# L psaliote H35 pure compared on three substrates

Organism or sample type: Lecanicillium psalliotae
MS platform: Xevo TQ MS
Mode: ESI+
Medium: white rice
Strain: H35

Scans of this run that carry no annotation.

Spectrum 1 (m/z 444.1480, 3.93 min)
136.063 (100), 206.104 (17), 273.182 (17), 280.046 (17), 293.209 (17), 298.180 (27), 331.155 (15), 340.091 (14), 357.207 (20), 365.134 (15), 380.091 (19), 383.129 (23), 385.117 (19), 385.165 (18), 394.178 (13), 403.151 (14), 403.173 (23), 403.209 (18), 405.154 (30), 405.172 (19), 405.191 (19), 407.040 (15), 407.189 (18), 426.188 (14), 427.214 (16), 428.176 (14), 429.137 (15), 430.276 (15)

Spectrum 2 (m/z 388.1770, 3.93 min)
131.077 (19), 244.111 (14), 256.152 (100), 257.158 (26), 302.084 (16), 312.189 (28), 316.002 (20), 326.103 (15), 331.132 (15), 331.150 (15), 343.160 (24), 345.160 (33), 346.146 (21), 347.136 (63), 347.184 (29), 348.067 (14), 348.135 (16), 349.164 (40), 349.192 (14), 350.162 (16), 351.173 (50), 355.049 (17), 362.115 (18), 369.140 (15), 369.208 (14), 370.119 (30), 371.140 (32), 373.205 (17)

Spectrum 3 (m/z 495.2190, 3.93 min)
150.115 (48), 166.068 (57), 170.036 (34), 197.077 (31), 198.043 (34), 202.112 (30), 215.075 (28), 237.139 (100), 319.146 (31), 354.197 (32), 388.142 (59), 393.237 (42), 413.115 (34), 427.101 (44), 433.258 (48), 437.202 (33), 443.201 (45), 451.101 (64), 451.183 (32), 451.214 (30), 452.104 (33), 453.317 (39), 477.219 (35), 477.248 (52), 477.290 (86), 478.230 (60), 479.132 (35), 480.174 (46)

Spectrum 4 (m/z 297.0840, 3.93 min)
105.069 (21), 133.103 (21), 142.066 (18), 153.084 (19), 197.129 (17), 219.015 (22), 236.156 (33), 237.029 (42), 237.071 (20), 237.171 (23), 238.075 (20), 238.168 (18), 239.087 (20), 239.199 (16), 251.086 (18), 253.103 (100), 254.095 (15), 255.085 (68), 255.106 (55), 255.136 (17), 256.265 (22), 257.052 (20), 257.097 (83), 263.079 (15), 279.170 (21), 281.093 (20), 281.165 (37), 297.086 (23)

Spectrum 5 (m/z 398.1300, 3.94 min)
165.004 (14), 175.026 (17), 197.076 (12), 225.066 (18), 227.034 (36), 227.069 (13), 227.187 (19), 237.112 (15), 267.068 (14), 279.069 (32), 317.160 (17), 322.106 (17), 324.691 (12), 333.163 (14), 335.179 (100), 336.183 (41), 341.144 (15), 343.153 (24), 347.120 (17), 353.192 (24), 359.101 (12), 359.172 (20), 361.161 (39), 361.192 (43), 362.161 (13), 379.114 (12), 381.139 (21), 383.162 (12)

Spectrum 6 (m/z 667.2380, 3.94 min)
217.044 (6), 237.032 (4), 245.041 (6), 329.085 (6), 343.078 (7), 351.181 (4), 361.086 (49), 362.093 (10), 389.187 (5), 391.087 (4), 403.098 (100), 404.098 (9), 421.111 (4), 438.076 (4), 480.573 (4), 484.001 (5), 496.708 (9), 512.606 (4), 515.260 (4), 525.648 (4), 529.268 (4), 575.229 (5), 598.436 (4), 610.143 (4), 633.373 (7), 649.336 (6), 650.355 (4), 652.314 (5)

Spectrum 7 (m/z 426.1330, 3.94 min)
192.019 (20), 225.077 (24), 232.039 (21), 255.140 (22), 291.109 (27), 309.124 (20), 311.186 (20), 343.144 (19), 345.157 (23), 347.192 (23), 379.163 (19), 382.221 (21), 383.186 (38), 385.038 (49), 385.152 (35), 385.182 (100), 386.045 (19), 386.194 (35), 387.125 (51), 387.176 (52), 389.144 (41), 389.185 (48), 407.169 (47), 407.195 (31), 408.160 (33), 409.195 (22), 409.225 (22), 412.242 (21)

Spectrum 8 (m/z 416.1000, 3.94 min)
166.077 (16), 177.055 (16), 280.156 (14), 301.111 (16), 306.076 (19), 316.169 (13), 333.166 (17), 335.178 (100), 344.211 (29), 357.104 (14), 357.149 (14), 358.129 (23), 361.132 (14), 371.154 (22), 374.201 (42), 375.069 (16), 375.119 (15), 375.177 (18), 375.205 (62), 376.138 (19), 376.214 (20), 377.157 (22), 377.191 (47), 379.216 (16), 388.185 (16), 400.163 (31), 400.197 (24), 401.187 (39)

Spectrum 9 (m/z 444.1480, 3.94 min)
102.094 (79), 136.062 (100), 166.998 (38), 175.134 (32), 295.122 (37), 331.090 (45), 331.140 (73), 352.193 (31), 368.972 (33), 385.194 (30), 386.140 (31), 387.159 (46), 399.147 (41), 401.158 (57), 402.166 (40), 403.161 (41), 403.189 (34), 404.131 (52), 404.174 (49), 405.147 (35), 405.173 (50), 406.116 (31), 425.155 (35), 427.142 (35), 427.212 (31), 429.086 (36), 429.144 (36), 430.220 (37)

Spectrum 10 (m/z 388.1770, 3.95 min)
180.134 (14), 227.042 (10), 244.086 (12), 256.156 (100), 257.159 (14), 290.880 (11), 308.093 (10), 312.183 (24), 316.145 (24), 317.197 (10), 331.138 (19), 345.133 (14), 345.160 (22), 345.185 (12), 347.134 (38), 348.178 (10), 349.078 (27), 349.152 (46), 349.175 (12), 351.178 (40), 362.121 (30), 363.137 (12), 370.119 (11), 371.144 (12), 371.181 (15), 372.147 (24), 373.140 (14), 373.163 (13)

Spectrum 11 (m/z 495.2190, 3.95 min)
124.043 (31), 175.109 (33), 315.146 (32), 315.164 (54), 318.192 (35), 321.121 (37), 349.169 (30), 358.193 (34), 360.178 (40), 363.032 (46), 369.131 (29), 370.126 (30), 392.120 (48), 416.082 (31), 423.699 (36), 434.236 (31), 447.145 (54), 449.180 (55), 451.238 (51), 453.130 (36), 453.243 (40), 453.321 (100), 455.146 (33), 455.228 (32), 456.099 (32), 462.116 (37), 476.263 (43), 477.236 (40)

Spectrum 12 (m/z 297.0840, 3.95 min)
123.118 (13), 133.104 (17), 151.035 (16), 155.089 (28), 159.118 (16), 197.128 (22), 211.055 (14), 213.067 (28), 222.077 (25), 225.131 (13), 228.070 (30), 237.072 (25), 237.125 (17), 237.156 (20), 239.087 (17), 239.146 (42), 241.997 (14), 253.101 (57), 255.085 (34), 255.111 (16), 256.261 (100), 257.095 (48), 259.015 (16), 279.165 (25), 280.089 (13), 280.130 (18), 281.053 (15), 281.180 (19)

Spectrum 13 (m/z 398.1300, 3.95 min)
102.091 (30), 213.030 (36), 227.036 (100), 239.034 (34), 267.068 (82), 279.068 (57), 291.134 (54), 293.078 (34), 293.090 (38), 333.163 (48), 335.182 (91), 341.106 (39), 341.147 (57), 347.131 (66), 351.172 (34), 353.182 (36), 354.179 (31), 356.076 (32), 357.207 (62), 359.181 (64), 361.113 (36), 361.195 (42), 365.137 (43), 380.207 (63), 381.091 (30), 381.147 (89), 381.194 (50), 383.147 (31)

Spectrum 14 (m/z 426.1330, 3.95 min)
97.045 (28), 185.134 (60), 207.113 (27), 240.115 (33), 261.825 (37), 265.147 (30), 269.099 (40), 280.007 (100), 294.083 (31), 339.141 (44), 343.140 (36), 345.168 (31), 366.141 (32), 373.157 (29), 380.207 (39), 383.182 (33), 384.138 (27), 384.169 (28), 385.153 (41), 385.184 (83), 385.203 (69), 386.112 (31), 387.126 (28), 389.207 (40), 396.205 (40), 407.199 (47), 409.152 (32), 409.185 (33)

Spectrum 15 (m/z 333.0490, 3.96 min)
149.097 (3), 165.011 (6), 181.010 (16), 181.054 (3), 199.021 (3), 253.052 (6), 255.178 (3), 270.103 (3), 272.117 (4), 273.107 (3), 276.097 (3), 291.113 (7), 293.092 (9), 293.138 (5), 294.999 (3), 295.073 (5), 295.112 (13), 304.089 (5), 305.092 (9), 314.132 (12), 315.140 (9), 315.162 (3), 316.114 (20), 316.156 (4), 317.097 (100), 317.173 (3), 318.098 (17), 318.219 (3)

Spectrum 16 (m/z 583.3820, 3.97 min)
95.093 (18), 115.039 (11), 123.114 (12), 159.067 (23), 216.125 (100), 253.110 (12), 254.045 (21), 266.121 (14), 270.156 (16), 307.125 (13), 308.036 (29), 321.202 (11), 331.117 (11), 334.082 (13), 369.231 (31), 369.255 (14), 385.191 (20), 386.185 (12), 443.043 (16), 470.470 (13), 477.240 (18), 543.263 (11), 545.272 (28), 546.213 (14), 547.244 (15), 566.331 (16), 567.179 (19), 568.230 (16)

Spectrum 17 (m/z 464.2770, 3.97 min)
135.030 (6), 136.063 (9), 152.057 (100), 153.058 (9), 171.060 (3), 178.125 (4), 219.100 (3), 269.108 (3), 277.090 (5), 309.146 (4), 383.150 (5), 387.153 (4), 419.191 (5), 427.189 (3), 445.200 (4), 445.221 (4), 446.144 (5), 446.217 (4), 446.248 (6), 446.270 (4), 447.158 (3), 447.233 (3), 448.128 (4), 448.228 (6), 448.315 (5), 449.187 (5), 452.140 (6), 464.284 (39)

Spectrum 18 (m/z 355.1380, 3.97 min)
167.067 (6), 201.052 (7), 210.139 (6), 263.080 (15), 267.074 (9), 276.233 (34), 277.220 (18), 281.083 (7), 292.190 (8), 292.235 (7), 294.170 (6), 294.243 (100), 295.097 (23), 295.249 (23), 302.213 (16), 316.082 (7), 317.097 (11), 319.147 (7), 327.129 (9), 336.188 (14), 337.105 (9), 337.162 (7), 337.192 (6), 337.255 (8), 338.159 (8), 338.180 (9), 338.203 (10), 340.138 (7)

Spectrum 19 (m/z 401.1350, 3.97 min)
181.048 (12), 195.007 (11), 213.020 (17), 227.041 (16), 261.065 (12), 268.071 (12), 301.104 (22), 319.040 (12), 323.025 (10), 341.044 (12), 343.144 (21), 345.108 (13), 345.166 (25), 347.131 (36), 359.186 (90), 360.146 (12), 360.188 (24), 361.156 (14), 361.196 (32), 363.174 (100), 364.166 (10), 382.071 (11), 382.121 (13), 383.146 (15), 383.174 (11), 385.161 (14), 386.232 (13), 401.137 (18)

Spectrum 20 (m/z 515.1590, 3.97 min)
116.108 (12), 117.037 (9), 119.093 (21), 145.029 (67), 146.031 (9), 177.054 (100), 178.059 (22), 196.128 (8), 223.173 (9), 226.070 (8), 256.205 (14), 269.076 (7), 303.085 (9), 343.115 (10), 346.177 (15), 396.311 (21), 414.326 (19), 432.941 (8), 439.828 (8), 441.121 (16), 469.201 (8), 475.218 (9), 478.329 (11), 496.402 (11), 497.235 (12), 497.277 (8), 498.246 (17), 499.275 (12)

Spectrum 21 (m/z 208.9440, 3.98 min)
117.044 (5), 129.067 (5), 142.069 (11), 151.030 (11), 153.055 (10), 165.032 (8), 165.070 (15), 167.014 (8), 167.025 (9), 167.078 (6), 168.032 (5), 168.088 (6), 169.045 (21), 170.010 (8), 170.996 (5), 171.022 (18), 171.057 (11), 171.085 (5), 180.094 (6), 190.051 (5), 192.013 (5), 193.020 (100), 193.100 (6), 193.164 (8), 194.020 (10), 195.033 (6), 195.115 (8), 196.124 (9)

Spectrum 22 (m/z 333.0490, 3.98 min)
135.080 (6), 142.124 (19), 167.033 (7), 181.009 (30), 181.049 (9), 251.091 (15), 253.048 (6), 253.101 (8), 254.068 (8), 274.177 (5), 277.041 (6), 291.114 (7), 292.082 (6), 293.077 (6), 293.092 (7), 293.135 (5), 294.107 (6), 295.067 (9), 295.113 (16), 299.156 (9), 303.055 (8), 304.128 (5), 305.098 (10), 316.112 (8), 316.155 (12), 317.095 (100), 317.166 (8), 318.103 (21)

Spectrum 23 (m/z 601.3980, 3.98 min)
93.068 (85), 102.093 (87), 163.044 (39), 191.073 (87), 194.128 (64), 262.107 (40), 279.114 (62), 340.124 (50), 340.210 (93), 351.185 (49), 365.142 (39), 385.191 (100), 403.969 (71), 449.163 (46), 451.005 (43), 489.107 (43), 493.084 (64), 514.554 (46), 545.267 (44), 555.232 (67), 560.242 (57), 583.335 (79), 584.101 (41), 584.222 (59), 584.283 (67), 585.215 (83), 585.546 (43), 586.010 (67)

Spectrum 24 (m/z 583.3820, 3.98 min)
102.093 (100), 128.106 (40), 165.066 (43), 195.004 (45), 216.121 (45), 247.043 (61), 276.136 (72), 353.064 (52), 364.196 (44), 381.168 (47), 394.215 (44), 396.188 (41), 402.987 (43), 422.193 (69), 450.211 (64), 482.248 (58), 489.291 (40), 491.152 (40), 502.121 (43), 538.109 (62), 541.221 (69), 542.199 (53), 545.275 (67), 549.276 (50), 566.245 (76), 567.203 (42), 568.261 (53), 583.378 (98)

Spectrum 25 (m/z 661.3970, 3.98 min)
102.091 (45), 123.116 (8), 127.037 (12), 128.105 (5), 145.012 (5), 145.028 (19), 149.063 (5), 177.056 (100), 178.054 (5), 249.074 (9), 321.074 (5), 321.092 (7), 321.109 (5), 335.187 (7), 349.175 (6), 351.244 (6), 358.216 (9), 381.113 (24), 382.119 (7), 385.172 (7), 400.232 (7), 482.342 (9), 564.242 (7), 590.095 (6), 599.218 (7), 614.354 (8), 615.357 (6), 618.430 (5)

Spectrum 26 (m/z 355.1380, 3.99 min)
167.973 (7), 201.075 (12), 211.060 (12), 215.084 (15), 237.070 (12), 276.235 (16), 277.098 (20), 277.215 (25), 292.227 (8), 294.242 (100), 295.112 (11), 295.251 (12), 296.154 (8), 309.114 (7), 309.166 (13), 311.084 (8), 313.125 (11), 313.162 (9), 317.144 (11), 317.176 (8), 319.146 (50), 320.154 (8), 336.183 (14), 337.158 (57), 338.172 (20), 338.196 (9), 339.174 (8), 339.200 (9)

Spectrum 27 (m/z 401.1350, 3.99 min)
155.103 (18), 175.113 (17), 179.020 (13), 195.004 (18), 213.023 (39), 245.076 (13), 253.052 (18), 263.089 (13), 265.055 (18), 265.206 (16), 337.135 (13), 339.105 (12), 341.071 (16), 345.113 (11), 345.164 (34), 347.131 (28), 359.013 (14), 359.181 (33), 361.161 (48), 363.127 (31), 363.171 (100), 364.162 (11), 365.133 (16), 383.142 (13), 383.159 (14), 385.088 (19), 387.181 (13), 401.135 (19)

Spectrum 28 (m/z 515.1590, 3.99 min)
145.023 (27), 145.034 (51), 177.054 (100), 178.058 (38), 179.066 (26), 232.063 (24), 255.123 (26), 257.193 (36), 268.072 (27), 332.008 (28), 335.168 (24), 396.316 (39), 417.235 (26), 450.188 (30), 452.073 (29), 471.245 (25), 475.192 (24), 477.091 (25), 479.298 (42), 485.264 (27), 485.287 (51), 486.307 (24), 487.274 (39), 497.288 (35), 498.300 (34), 499.243 (25), 499.293 (83), 515.165 (33)

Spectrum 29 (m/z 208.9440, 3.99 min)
98.978 (45), 127.036 (87), 128.953 (32), 136.072 (31), 139.994 (33), 148.960 (28), 149.032 (33), 152.001 (33), 153.053 (60), 155.089 (53), 167.032 (59), 167.060 (44), 167.068 (100), 167.081 (41), 168.088 (31), 169.040 (59), 169.051 (48), 170.017 (32), 171.007 (54), 171.026 (58), 171.065 (43), 180.093 (28), 181.102 (37), 183.083 (35), 193.025 (72), 194.113 (46), 198.061 (60), 199.071 (91)

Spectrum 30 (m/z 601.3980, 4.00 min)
163.086 (44), 167.958 (50), 224.167 (40), 274.196 (40), 297.116 (44), 313.124 (52), 316.085 (50), 350.018 (33), 368.223 (39), 371.149 (33), 391.136 (34), 403.099 (39), 412.430 (37), 433.531 (39), 437.129 (64), 449.189 (48), 449.224 (37), 452.201 (33), 493.266 (40), 503.259 (60), 528.241 (34), 535.228 (33), 539.277 (52), 551.286 (64), 557.232 (56), 569.179 (33), 583.162 (100), 583.294 (33)

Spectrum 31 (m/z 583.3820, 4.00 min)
243.082 (73), 257.038 (84), 297.106 (97), 306.123 (56), 334.149 (61), 343.100 (59), 360.013 (80), 368.108 (58), 376.110 (85), 381.057 (63), 387.100 (71), 391.133 (90), 397.130 (65), 417.100 (58), 420.276 (100), 469.161 (64), 493.199 (87), 536.089 (59), 539.251 (85), 539.296 (60), 541.139 (79), 544.987 (58), 546.099 (79), 565.247 (79), 565.285 (79), 566.180 (64), 569.233 (56), 569.305 (68)

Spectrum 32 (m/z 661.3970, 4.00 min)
102.092 (49), 163.038 (19), 177.054 (100), 231.069 (41), 267.111 (17), 269.127 (27), 295.109 (32), 313.120 (17), 333.156 (17), 335.177 (22), 367.221 (29), 381.122 (22), 383.011 (19), 410.080 (31), 418.016 (17), 418.162 (17), 487.317 (20), 491.247 (19), 507.010 (18), 507.212 (39), 541.062 (21), 541.271 (36), 560.240 (34), 561.256 (32), 573.355 (31), 579.141 (25), 614.377 (28), 627.302 (18)

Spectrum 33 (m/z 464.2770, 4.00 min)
135.034 (7), 136.034 (2), 136.063 (19), 152.057 (100), 153.058 (7), 234.133 (4), 295.054 (2), 377.162 (2), 383.174 (2), 392.206 (2), 403.208 (2), 404.209 (2), 423.166 (8), 423.228 (4), 425.278 (4), 427.241 (2), 428.264 (4), 446.232 (2), 446.260 (4), 446.278 (4), 447.268 (4), 448.284 (2), 449.248 (2)

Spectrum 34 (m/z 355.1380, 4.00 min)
167.066 (6), 169.044 (7), 193.082 (9), 208.006 (5), 233.108 (5), 237.068 (21), 255.080 (11), 259.206 (4), 271.170 (5), 276.234 (33), 277.105 (13), 277.217 (27), 281.110 (5), 294.243 (100), 295.106 (16), 295.247 (28), 302.207 (10), 315.126 (5), 316.086 (7), 317.663 (6), 319.141 (9), 319.154 (5), 336.183 (5), 337.118 (7), 337.161 (8), 338.160 (6), 339.190 (5), 355.136 (66)

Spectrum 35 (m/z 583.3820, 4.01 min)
219.069 (47), 275.124 (21), 298.118 (21), 307.126 (22), 334.146 (20), 358.027 (23), 358.104 (26), 381.172 (31), 388.156 (19), 411.154 (43), 434.932 (42), 453.190 (29), 459.177 (23), 535.249 (22), 539.229 (35), 543.234 (33), 543.339 (20), 545.228 (30), 545.264 (24), 546.274 (100), 547.270 (23), 549.207 (36), 554.249 (28), 564.276 (21), 565.287 (35), 567.321 (41), 568.223 (21), 583.379 (34)

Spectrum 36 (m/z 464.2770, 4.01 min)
124.110 (2), 135.032 (10), 136.063 (14), 152.057 (100), 153.048 (3), 153.062 (7), 223.130 (3), 290.217 (2), 298.976 (2), 357.172 (3), 366.123 (3), 411.185 (4), 411.211 (2), 422.140 (4), 424.190 (4), 425.275 (2), 425.291 (3), 427.217 (7), 428.240 (4), 428.270 (2), 429.217 (2), 445.293 (4), 446.268 (7), 446.294 (5), 447.229 (6), 447.279 (3), 449.225 (3), 449.281 (2)

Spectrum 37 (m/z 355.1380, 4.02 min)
237.072 (2), 258.226 (3), 276.232 (21), 277.217 (15), 292.231 (3), 294.243 (100), 295.247 (18), 296.249 (2), 302.214 (9), 316.089 (5), 319.151 (6), 336.186 (2), 337.155 (4), 337.195 (2), 355.134 (6)

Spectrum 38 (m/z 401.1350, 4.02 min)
167.007 (15), 219.031 (15), 221.999 (16), 227.037 (28), 239.041 (13), 246.058 (12), 257.049 (13), 297.098 (17), 321.163 (28), 322.099 (16), 341.157 (14), 342.087 (13), 343.149 (20), 343.186 (13), 345.121 (18), 345.160 (41), 359.184 (14), 361.155 (52), 361.192 (32), 362.127 (16), 363.123 (13), 363.177 (100), 383.120 (19), 383.152 (21), 385.065 (14), 385.148 (16), 387.176 (20), 392.020 (12)

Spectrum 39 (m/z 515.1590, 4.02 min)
145.030 (52), 177.053 (100), 213.054 (12), 215.082 (11), 225.073 (8), 328.155 (10), 337.207 (10), 353.235 (19), 415.876 (9), 426.008 (9), 441.098 (11), 452.288 (15), 463.229 (8), 471.274 (8), 474.238 (15), 478.124 (8), 480.149 (14), 481.256 (12), 487.302 (11), 488.304 (11), 497.188 (12), 497.210 (10), 497.259 (14), 498.258 (11), 499.265 (44), 500.231 (14), 501.243 (21), 501.267 (22)

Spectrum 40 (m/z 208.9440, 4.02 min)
84.962 (27), 96.959 (26), 96.968 (31), 116.947 (32), 123.035 (27), 127.030 (63), 131.091 (48), 137.018 (41), 138.966 (26), 139.135 (45), 153.020 (31), 155.089 (41), 163.117 (33), 164.018 (29), 166.952 (26), 167.029 (46), 167.061 (100), 167.976 (33), 169.042 (89), 169.103 (56), 171.022 (79), 179.087 (38), 181.104 (39), 183.120 (50), 187.052 (60), 193.055 (43), 193.101 (36)

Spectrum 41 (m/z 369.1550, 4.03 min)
185.076 (3), 197.075 (9), 213.069 (5), 215.086 (12), 231.080 (11), 315.155 (3), 321.163 (15), 333.163 (53), 334.167 (10), 339.173 (7), 351.175 (100), 352.178 (20), 353.188 (2)

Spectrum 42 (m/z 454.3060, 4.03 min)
102.091 (6), 138.129 (8), 144.048 (7), 159.088 (3), 202.178 (4), 211.060 (3), 259.175 (3), 265.069 (3), 283.118 (2), 314.196 (26), 315.196 (3), 354.227 (100), 355.232 (18), 356.236 (4), 375.173 (2), 375.206 (3), 380.232 (2), 395.185 (3), 395.295 (3), 411.160 (3), 413.231 (2), 413.269 (5), 415.129 (6), 415.206 (2), 417.222 (3), 419.165 (4), 435.152 (2), 435.244 (3)

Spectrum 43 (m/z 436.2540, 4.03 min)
124.040 (11), 133.063 (3), 177.090 (6), 178.093 (3), 223.091 (2), 234.148 (8), 235.152 (8), 239.086 (10), 267.079 (24), 285.092 (4), 331.185 (2), 349.194 (16), 359.169 (2), 359.187 (3), 375.173 (14), 377.190 (64), 378.193 (12), 385.162 (3), 393.180 (5), 393.202 (3), 394.186 (2), 395.201 (6), 403.172 (25), 404.172 (2), 405.184 (2), 419.206 (2), 421.180 (100), 422.186 (13)

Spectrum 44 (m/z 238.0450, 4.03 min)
179.063 (5), 195.930 (4), 197.076 (100), 197.131 (2), 198.077 (10), 199.020 (2), 199.057 (4), 215.085 (21)

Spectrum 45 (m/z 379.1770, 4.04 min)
211.064 (14), 229.029 (6), 233.030 (5), 237.107 (5), 279.031 (100), 280.035 (9), 281.030 (13), 297.041 (18), 298.047 (6), 299.043 (9), 309.166 (7), 321.160 (38), 333.162 (14), 335.184 (7), 337.157 (12), 337.196 (16), 339.173 (84), 340.176 (17), 341.090 (5), 341.182 (13), 343.184 (31), 345.163 (14), 346.163 (6), 361.161 (11), 361.194 (75), 362.188 (9), 362.204 (12), 363.176 (35)

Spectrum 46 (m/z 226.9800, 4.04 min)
131.085 (23), 145.062 (12), 145.099 (11), 148.912 (12), 149.054 (12), 167.066 (100), 168.071 (14), 168.093 (12), 171.054 (13), 171.122 (15), 182.061 (18), 183.118 (11), 184.072 (18), 185.078 (45), 186.015 (11), 187.021 (10), 188.033 (25), 189.939 (20), 199.090 (18), 199.110 (20), 211.078 (12), 212.049 (19), 212.156 (10), 213.074 (11)

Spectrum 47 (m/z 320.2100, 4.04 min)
125.106 (15), 223.062 (17), 237.105 (18), 238.072 (13), 239.035 (51), 239.084 (100), 241.072 (28), 263.080 (13), 265.104 (19), 277.116 (17), 278.115 (27), 279.034 (85), 279.083 (55), 279.111 (63), 280.029 (14), 280.108 (40), 280.122 (22), 281.092 (46), 281.111 (42), 281.136 (22), 282.122 (13), 283.115 (28), 288.184 (14), 301.169 (21), 302.173 (20), 302.212 (21), 304.213 (14), 306.172 (17)

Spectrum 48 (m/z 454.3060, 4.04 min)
144.050 (11), 202.182 (22), 212.059 (11), 241.072 (15), 273.118 (10), 279.029 (13), 281.069 (17), 314.188 (13), 314.206 (11), 354.230 (100), 355.232 (17), 373.196 (11), 375.172 (10), 375.214 (28), 393.234 (12), 398.214 (11), 401.199 (11), 411.152 (12), 413.181 (27), 415.209 (10), 417.185 (10), 419.200 (15), 435.182 (25), 437.217 (26), 438.209 (11), 439.155 (15), 440.133 (17), 440.150 (13)

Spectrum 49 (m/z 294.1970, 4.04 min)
181.057 (7), 195.059 (13), 211.065 (95), 212.062 (8), 213.073 (29), 235.091 (13), 237.071 (43), 239.036 (8), 239.079 (13), 253.053 (10), 253.073 (12), 253.094 (20), 253.109 (14), 254.099 (22), 255.082 (100), 255.119 (8), 256.054 (11), 256.085 (15), 257.048 (13), 257.099 (9), 265.086 (7), 267.076 (7), 275.202 (8), 276.233 (15), 277.097 (10), 277.232 (8), 278.128 (7), 279.079 (8)

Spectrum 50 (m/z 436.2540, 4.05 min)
109.100 (3), 124.039 (13), 234.146 (4), 239.086 (9), 267.082 (19), 285.094 (3), 349.195 (15), 359.183 (7), 375.177 (19), 375.203 (5), 375.219 (5), 376.209 (5), 377.189 (61), 378.195 (10), 393.185 (6), 393.223 (6), 394.223 (11), 395.173 (6), 395.202 (9), 397.130 (4), 399.173 (3), 403.171 (25), 404.171 (4), 405.183 (7), 419.200 (4), 420.206 (4), 421.180 (100), 422.181 (13)

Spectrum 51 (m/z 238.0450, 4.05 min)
179.066 (7), 195.118 (2), 196.066 (4), 197.075 (100), 197.929 (3), 198.079 (12), 199.057 (2), 209.135 (2), 215.086 (19)
